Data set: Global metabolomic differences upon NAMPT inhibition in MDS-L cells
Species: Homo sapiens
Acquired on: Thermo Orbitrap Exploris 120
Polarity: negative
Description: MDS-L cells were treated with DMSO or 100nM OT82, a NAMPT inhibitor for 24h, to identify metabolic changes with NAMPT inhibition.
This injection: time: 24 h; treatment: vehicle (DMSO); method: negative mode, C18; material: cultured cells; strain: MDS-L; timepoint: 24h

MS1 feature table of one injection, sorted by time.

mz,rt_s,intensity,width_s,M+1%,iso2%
136.991,127,8.3e4,1,-,-
460.206,127,7.2e4,1,-,-
770.529,127,6.6e4,4,-,-
404.255,127,4.5e4,2,-,-
313.129,127,3.3e4,3,-,-
436.283,127,1.8e5,4,-,-
251.060,127,1.5e5,3,-,-
863.986,127,9.0e4,7,-,-
592.866,127,8.5e4,9,-,-
269.176,127,5.8e4,2,-,-
201.113,127,4.9e4,2,-,-
526.203,127,4.8e4,2,-,-
287.186,127,1.8e5,2,-,-
179.056,127,4.9e4,2,-,-
195.139,128,1.6e5,2,-,-
203.108,128,1.6e5,3,-,-
253.217,128,5.4e4,7,-,-
129.019,128,5.2e4,3,-,-
169.087,128,4.8e4,3,-,-
422.266,128,4.6e4,3,-,-
357.192,128,4.1e4,2,-,-
163.040,128,4.0e4,3,-,-
357.247,128,2.7e5,15,-,-
223.134,128,2.5e5,2,-,-
513.019,128,7.9e4,1,-,-
199.134,128,5.2e4,6,-,-
806.497,128,4.3e4,2,-,-
341.233,128,1.2e5,3,-,-
227.202,128,1.1e5,8,-,-
833.975,128,9.9e4,9,103,-
211.127,128,8.0e4,15,-,-
861.549,128,7.9e4,6,-,-
118.933,128,6.1e4,2,-,-
227.129,128,6.1e4,3,-,-
134.035,128,5.8e4,10,-,-
765.527,128,4.1e4,2,-,-
136.863,128,1.3e5,4,-,-
325.079,128,1.1e5,1,-,-
475.197,128,8.1e4,2,-,-
285.134,128,5.1e4,3,-,-
464.374,129,2.3e5,8,-,-
448.175,129,2.3e5,2,-,-
249.150,129,2.3e5,2,-,-
146.035,129,8.9e4,13,-,-
297.207,129,7.3e4,5,-,-
418.271,129,6.0e4,5,-,-
327.181,129,5.3e4,2,-,-
168.989,129,5.2e4,4,-,-
285.207,129,3.3e5,2,-,-
371.138,129,3.0e5,12,-,-
219.103,129,1.6e5,2,-,-
299.223,129,1.6e5,2,-,-
489.213,129,1.3e5,2,-,-
503.163,129,1.2e5,8,-,-
811.962,129,6.8e4,6,-,-
301.129,129,6.4e4,4,-,-
309.207,129,6.0e4,8,-,-
366.163,129,3.6e5,12,34,-
403.252,129,2.3e5,12,19,-
421.263,129,1.9e5,10,-,-
426.187,129,1.8e5,5,-,-
371.244,129,1.7e5,2,-,-
447.172,129,1.7e5,11,-,-
408.269,129,1.6e5,6,-,-
407.283,129,1.5e5,8,-,-
381.195,129,1.5e5,7,-,-
489.147,129,1.4e5,7,-,-
565.396,129,1.3e5,2,-,-
137.892,129,1.2e5,2,-,-
616.461,129,1.0e5,1,-,-
580.360,129,9.8e4,4,-,-
392.292,129,7.6e4,4,-,-
115.077,129,5.8e4,4,-,-
783.501,129,4.6e4,4,-,-
450.271,129,4.1e4,2,-,-
443.196,130,3.5e5,12,-,-
339.236,130,2.2e5,13,-,-
597.368,130,2.1e5,5,-,-
479.118,130,1.5e5,4,-,-
359.262,130,9.5e4,11,-,-
329.161,130,8.6e4,3,-,-
816.532,130,8.3e4,9,74,-
378.301,130,7.7e4,7,-,-
523.295,130,6.5e4,2,-,-
345.155,130,6.5e4,5,-,-
355.249,130,5.4e4,3,-,-
225.111,130,2.3e5,2,-,-
451.291,130,2.3e5,11,34,-
343.231,130,1.0e5,9,-,-
387.239,130,9.4e4,2,-,-
327.218,130,8.4e4,14,-,-
331.140,130,7.6e4,17,-,-
563.248,130,7.2e4,4,-,-
259.082,130,6.9e4,4,-,-
541.305,130,6.4e4,1,-,-
173.082,130,6.4e4,11,-,-
468.234,130,6.2e4,2,-,-
243.160,130,1.9e5,2,-,-
404.292,130,1.8e5,3,-,-
405.268,130,1.8e5,12,-,-
421.299,130,1.6e5,10,-,-
132.900,130,1.5e5,8,-,-
792.555,130,1.1e5,16,-,-
391.270,130,1.0e5,5,-,-
413.231,130,8.7e4,6,-,-
862.554,130,6.5e4,4,-,-
155.866,130,6.4e4,7,-,-
369.265,130,6.2e4,3,-,-
130.087,130,5.1e4,1,-,-
358.123,130,5.1e4,2,-,-
835.533,130,2.1e5,12,-,-
451.180,130,1.5e5,3,-,-
498.262,130,1.2e5,2,-,-
167.144,130,1.2e5,2,-,-
455.276,130,9.1e4,9,-,-
631.516,130,8.5e4,1,-,-
358.250,130,7.4e4,2,-,-
547.422,130,6.8e4,4,-,-
447.236,130,6.8e4,3,-,-
277.075,130,6.2e4,2,-,-
551.362,130,6.1e4,3,-,-
525.310,130,6.1e4,2,-,-
201.113,130,5.3e4,2,-,-
404.328,131,9.2e4,8,-,-
350.237,131,8.6e4,1,-,-
444.198,131,7.3e4,12,-,-
303.145,131,4.5e4,3,-,-
169.123,131,1.7e5,5,-,-
277.181,131,1.6e5,2,-,-
253.181,131,1.3e5,3,-,-
289.087,131,1.0e5,2,-,-
317.124,131,6.5e4,3,-,-
299.187,131,6.0e4,4,-,-
393.374,131,5.3e4,3,-,-
118.933,131,4.3e4,2,-,-
194.082,131,3.5e5,2,-,-
435.278,131,1.4e5,14,-,-
360.193,131,9.4e4,1,-,-
297.171,131,6.7e4,2,-,-
397.226,131,6.4e4,2,-,-
612.387,131,5.5e4,2,-,-
136.863,131,1.5e5,2,-,-
161.100,131,7.0e4,2,-,-
611.402,132,1.5e5,4,43,-
516.391,132,1.3e5,2,-,-
219.088,132,8.4e4,16,-,-
467.232,132,1.7e5,21,-,-
497.168,132,9.7e4,13,-,-
384.179,132,7.7e4,3,-,-
513.237,132,7.2e4,5,-,-
131.035,132,6.2e4,3,-,-
363.185,132,6.2e4,6,-,-
221.067,132,5.9e4,2,-,-
95.025,132,5.8e4,2,-,-
415.270,132,5.5e4,2,-,-
481.302,132,5.3e4,2,-,-
509.261,132,2.0e5,12,36,-
405.304,132,1.8e5,11,-,-
422.328,132,1.7e5,4,29,-
253.145,132,6.9e4,1,-,-
199.061,132,5.5e4,2,-,-
135.044,132,5.2e4,8,-,-
521.258,132,5.1e4,6,-,-
473.385,132,3.4e5,48,-,-
391.289,132,2.5e5,10,-,-
412.171,132,2.4e5,4,-,-
417.268,132,2.4e5,14,-,-
343.267,132,1.9e5,12,-,-
535.402,132,1.3e5,5,-,-
617.482,132,1.2e5,6,-,-
653.358,132,9.6e4,3,62,-
387.294,132,9.4e4,12,-,-
408.312,132,9.0e4,4,-,-
598.370,132,8.7e4,6,-,-
329.161,132,5.8e4,2,-,-
430.871,133,3.8e5,2,-,-
426.876,133,2.5e5,2,-,-
476.876,133,2.0e5,1,-,-
432.868,133,2.0e5,2,-,-
426.187,133,1.9e5,3,-,-
579.357,133,1.8e5,8,-,-
318.905,133,1.3e5,2,-,-
490.892,133,1.3e5,1,-,-
354.203,133,1.2e5,11,-,-
794.547,133,1.1e5,14,-,-
488.895,133,1.1e5,2,-,-
478.873,133,9.0e4,1,-,-
146.908,133,7.6e4,16,-,-
311.223,133,3.0e5,2,-,-
474.879,133,1.9e5,1,-,-
464.850,133,1.0e5,2,-,-
687.579,133,9.1e4,5,-,-
342.153,133,1.6e5,2,-,-
404.292,133,1.4e5,6,-,-
316.908,133,1.0e5,2,-,-
174.887,133,7.6e4,3,-,-
134.035,133,6.5e4,4,-,-
269.212,134,3.8e5,2,-,-
537.341,134,3.7e5,1,-,-
135.895,134,3.2e5,8,-,-
293.153,134,2.4e5,2,-,-
601.451,134,2.0e5,1,-,-
580.339,134,1.6e5,3,-,-
795.551,134,1.3e5,4,-,-
153.869,134,1.3e5,5,-,-
448.167,134,1.2e5,5,-,-
466.848,134,1.2e5,2,-,-
615.502,134,1.1e5,2,-,-
355.153,134,1.1e5,2,-,-
317.131,134,1.0e5,2,-,-
397.093,134,7.4e4,2,-,-
506.137,134,7.2e4,8,-,-
212.835,134,7.0e4,4,-,-
868.607,134,7.0e4,3,-,-
481.115,134,6.2e4,1,-,-
343.177,134,6.2e4,2,-,-
145.051,134,2.2e5,2,-,-
184.142,134,1.7e5,2,-,-
513.434,134,1.6e5,2,-,-
841.502,134,1.6e5,2,69,-
307.200,134,1.6e5,8,-,-
571.262,134,1.4e5,1,-,-
284.268,134,1.3e5,10,-,-
379.244,134,1.3e5,7,-,-
341.137,134,1.0e5,3,-,-
329.233,134,7.8e4,8,-,-
769.535,134,7.3e4,2,-,-
909.549,134,7.3e4,2,-,-
429.244,134,6.8e4,7,-,-
412.172,134,1.6e5,5,-,-
349.055,134,1.5e5,2,-,-
256.236,134,1.5e5,4,-,-
405.286,134,8.8e4,9,-,-
423.145,134,7.3e4,2,-,-
427.190,134,7.2e4,8,-,-
165.041,134,6.7e4,3,-,-
163.040,134,6.6e4,2,-,-
128.960,134,6.3e4,5,-,-
247.843,134,5.9e4,3,-,-
411.234,134,1.7e5,11,-,-
392.317,134,1.7e5,12,-,-
791.487,134,1.1e5,1,-,-
438.253,134,8.8e4,10,-,-
501.110,134,8.8e4,11,-,-
156.991,134,7.9e4,2,-,-
764.523,134,7.7e4,5,-,-
136.893,134,7.3e4,9,-,-
299.044,134,6.2e4,1,-,-
418.344,135,2.0e5,7,-,-
114.936,135,1.9e5,14,-,-
698.471,135,1.7e5,5,-,-
597.021,135,1.7e5,1,-,-
913.580,135,9.7e4,10,-,-
351.052,135,7.0e4,2,-,-
329.161,135,4.5e4,4,-,-
403.325,135,3.2e5,12,-,-
125.899,135,2.8e5,23,-,-
611.037,135,2.2e5,1,-,-
472.258,135,1.3e5,3,-,-
586.993,135,9.6e4,1,-,-
413.231,135,9.4e4,5,-,-
169.834,135,8.3e4,7,-,-
239.127,135,7.0e4,1,-,-
136.863,135,3.4e5,2,-,-
592.364,135,1.3e5,3,-,-
393.374,135,7.8e4,3,-,-
788.536,135,7.6e4,2,-,-
495.318,135,7.5e4,5,-,-
239.165,135,6.8e4,3,-,-
253.217,135,6.1e4,2,-,-
429.213,135,5.9e4,4,-,-
373.297,135,5.9e4,2,-,-
113.061,135,4.8e4,4,-,-
766.539,135,2.0e5,18,-,-
96.970,135,1.9e5,8,-,-
463.166,135,1.8e5,1,-,-
534.354,135,1.3e5,12,-,-
469.292,135,1.3e5,17,-,-
281.249,135,1.1e5,7,-,-
137.036,135,1.1e5,11,-,-
259.082,135,9.3e4,9,-,-
793.558,135,9.2e4,7,-,-
645.531,135,8.6e4,1,-,-
308.198,135,8.4e4,12,-,-
234.976,135,8.3e4,4,-,-
686.468,135,7.8e4,3,-,-
102.957,135,7.6e4,11,-,-
409.245,135,7.4e4,7,-,-
185.118,135,7.4e4,9,-,-
113.989,135,7.0e4,6,-,-
162.914,135,6.5e4,6,-,-
207.106,135,6.2e4,3,-,-
392.309,136,3.7e5,27,-,-
593.373,136,3.7e5,47,-,-
397.254,136,2.2e5,10,-,-
388.155,136,1.8e5,2,-,-
861.549,136,1.8e5,5,43,-
378.294,136,1.8e5,14,-,-
155.874,136,1.6e5,6,-,-
711.981,136,1.6e5,4,79,-
449.150,136,1.5e5,1,-,-
255.088,136,1.4e5,13,-,-
699.478,136,1.3e5,6,65,-
579.412,136,1.2e5,2,-,-
393.296,136,1.2e5,8,-,-
345.168,136,1.1e5,9,-,-
253.142,136,1.1e5,3,-,-
327.180,136,1.0e5,6,-,-
605.372,136,9.8e4,2,-,-
404.328,136,9.4e4,3,-,-
287.994,136,9.1e4,15,-,-
565.245,136,9.0e4,5,-,-
417.172,136,9.0e4,8,-,-
378.301,136,8.8e4,2,-,-
433.335,136,8.5e4,5,-,-
399.252,136,8.0e4,8,-,-
545.264,136,7.4e4,5,-,-
196.028,136,7.3e4,22,-,-
859.533,136,7.3e4,3,-,-
143.035,136,7.1e4,8,-,-
510.263,136,5.7e4,5,-,-
817.503,136,1.4e5,2,61,-
241.072,136,1.2e5,2,-,-
433.167,136,8.2e4,2,-,-
217.108,136,5.5e4,2,-,-
408.269,136,2.2e5,7,-,-
450.297,136,1.2e5,12,-,-
527.253,136,1.1e5,22,-,-
241.217,136,1.1e5,11,-,-
521.220,136,9.2e4,16,-,-
156.912,136,8.3e4,22,-,-
409.262,136,7.6e4,16,-,-
307.159,136,7.3e4,15,-,-
876.506,136,7.0e4,4,-,-
381.260,136,6.4e4,14,-,-
221.082,136,3.6e4,2,-,-
711.479,137,2.4e5,3,-,-
166.994,137,2.1e5,43,-,-
426.187,137,2.1e5,5,-,-
583.187,137,1.0e5,1,-,-
779.564,137,9.7e4,4,-,-
474.388,137,8.8e4,15,-,-
592.866,137,7.3e4,4,-,-
802.560,137,6.9e4,2,-,-
303.109,137,6.3e4,3,-,-
363.185,137,6.1e4,2,-,-
327.254,137,3.4e5,2,28,-
312.172,137,3.4e5,20,-,-
372.294,137,3.2e5,2,-,-
348.203,137,3.1e5,5,-,-
266.151,137,2.9e5,77,-,-
698.973,137,1.7e5,5,-,-
361.278,137,1.4e5,16,-,-
450.271,137,9.8e4,5,-,-
383.280,137,9.6e4,3,-,-
424.273,137,8.0e4,9,-,-
517.394,137,7.1e4,2,-,-
590.339,137,6.7e4,11,-,-
204.973,137,6.2e4,9,-,-
136.863,137,3.7e5,31,-,-
469.282,137,2.9e5,18,-,-
685.965,137,1.3e5,1,-,-
168.989,137,1.1e5,15,-,-
422.150,137,8.4e4,3,-,-
344.170,137,8.3e4,3,-,-
447.236,137,7.4e4,9,-,-
368.193,137,7.1e4,4,-,-
99.045,137,6.4e4,9,-,-
513.238,137,6.3e4,5,-,-
577.432,137,5.8e4,3,-,-
239.092,137,5.0e4,3,-,-
329.288,137,2.8e5,12,-,-
127.897,137,1.9e5,16,-,-
843.518,137,1.4e5,2,44,-
677.449,137,8.4e4,19,-,-
491.191,137,7.6e4,3,-,-
159.030,137,7.2e4,6,-,-
377.273,137,7.0e4,6,-,-
135.945,137,6.5e4,7,-,-
122.025,137,5.4e4,5,-,-
909.550,137,5.1e4,2,-,-
162.866,137,4.9e4,3,-,-
612.404,137,4.7e4,4,-,-
342.173,138,2.7e5,6,-,-
625.052,138,9.1e4,2,-,-
229.072,138,8.0e4,12,-,-
403.138,138,7.7e4,7,-,-
117.056,138,6.5e4,4,-,-
725.492,138,5.7e4,3,-,-
99.009,138,4.9e4,3,-,-
68.014,138,4.7e4,3,-,-
794.582,138,4.4e4,3,-,-
401.141,138,1.9e5,9,-,-
180.034,138,1.8e5,10,-,-
594.377,138,1.8e5,5,-,-
587.239,138,8.6e4,6,-,-
551.362,138,7.9e4,12,-,-
889.572,138,7.8e4,4,-,-
590.267,138,6.8e4,17,-,-
501.111,138,6.0e4,5,-,-
